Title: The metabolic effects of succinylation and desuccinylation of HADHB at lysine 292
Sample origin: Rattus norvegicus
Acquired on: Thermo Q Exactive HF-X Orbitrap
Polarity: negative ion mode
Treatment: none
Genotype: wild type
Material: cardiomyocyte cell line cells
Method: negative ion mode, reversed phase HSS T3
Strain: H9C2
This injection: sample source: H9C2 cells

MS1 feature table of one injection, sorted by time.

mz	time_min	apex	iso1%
548.7247	0.84	4.0e6	-
366.7779	0.84	3.7e6	-
430.8092	0.84	3.5e6	-
379.7411	0.84	2.9e6	-
223.0191	0.84	2.9e6	-
364.7799	0.84	2.7e6	-
424.7365	0.84	2.6e6	-
368.7762	0.84	2.4e6	-
238.9281	0.84	2.3e6	-
422.7375	0.84	2.3e6	-
480.6970	0.84	2.2e6	-
596.6085	0.84	2.1e6	-
264.8963	0.84	1.9e6	-
414.7819	0.84	1.9e6	-
206.9375	0.84	1.9e6	-
115.0390	0.84	1.8e6	-
538.6521	0.84	1.7e6	-
472.7438	0.84	1.5e6	-
664.6409	0.84	1.5e6	-
306.8219	0.85	5.5e6	-
600.6048	0.85	5.2e6	-
662.5487	0.85	3.3e6	-
137.1301	0.85	3.2e6	-
250.8607	0.85	3.0e6	-
546.7271	0.85	2.5e6	-
580.6429	0.85	2.3e6	-
354.8459	0.85	2.1e6	-
632.5652	0.85	2.0e6	-
310.7980	0.85	1.9e6	-
407.7186	0.85	1.7e6	-
454.8528	0.85	1.5e6	-
252.8573	0.85	1.4e6	-
96.9865	0.86	4.0e6	-
588.6175	0.86	3.8e6	-
702.5360	0.86	2.4e6	-
250.8425	0.86	1.3e6	-
399.7522	0.86	1.1e6	-
794.4249	0.87	4.7e6	-
530.6556	0.87	3.8e6	-
642.5929	0.87	3.7e6	-
818.4569	0.87	3.5e6	-
604.5879	0.87	3.4e6	-
522.6382	0.87	2.8e6	-
760.4842	0.87	2.7e6	-
610.6739	0.87	2.4e6	-
816.4616	0.87	2.2e6	-
522.5997	0.87	1.7e6	-
498.6747	0.87	1.6e6	-
689.5260	0.87	1.6e6	-
354.8230	0.87	1.6e6	-
154.8724	0.87	1.5e6	-
514.6490	0.89	5.2e6	-
426.7097	0.89	4.7e6	-
117.0179	0.89	4.6e6	-
92.9212	0.89	4.5e6	-
660.5487	0.89	4.2e6	-
516.6424	0.89	3.9e6	-
644.5778	0.89	3.9e6	-
798.4208	0.89	3.2e6	-
820.4588	0.89	3.2e6	-
488.6636	0.89	2.7e6	-
583.5906	0.89	2.6e6	-
517.6398	0.89	2.6e6	-
575.5992	0.89	2.2e6	-
786.4475	0.89	2.2e6	-
455.6870	0.89	2.1e6	-
457.6829	0.89	2.0e6	-
92.6923	0.89	1.2e6	-
448.7591	0.89	1.1e6	-
543.6252	0.90	5.4e6	-
398.7285	0.90	5.2e6	-
92.9358	0.90	4.8e6	-
448.7142	0.90	3.8e6	-
573.6031	0.90	3.8e6	-
720.5049	0.90	2.5e6	-
520.6429	0.90	2.3e6	-
719.4990	0.90	2.3e6	-
647.5310	0.90	1.8e6	-
425.7106	0.90	1.6e6	-
591.5719	0.90	1.6e6	-
405.7163	0.90	1.5e6	-
356.7759	0.90	1.3e6	-
444.7096	0.90	1.2e6	-
515.6458	0.91	4.0e6	-
494.6524	0.91	2.8e6	-
755.4661	0.91	2.1e6	-
568.5777	0.91	1.4e6	-
189.9880	0.91	1.2e6	-
482.6930	0.92	2.9e6	-
496.6537	0.92	2.4e6	-
525.6267	0.92	1.9e6	-
608.6794	0.94	5.5e6	-
432.8092	0.94	5.2e6	-
494.7561	0.94	2.2e6	-
299.8796	0.94	1.5e6	-
376.8470	0.95	4.9e6	-
514.8084	0.95	4.9e6	-
318.8863	0.95	4.9e6	-
258.9134	0.95	4.8e6	-
178.0058	0.95	2.0e6	-
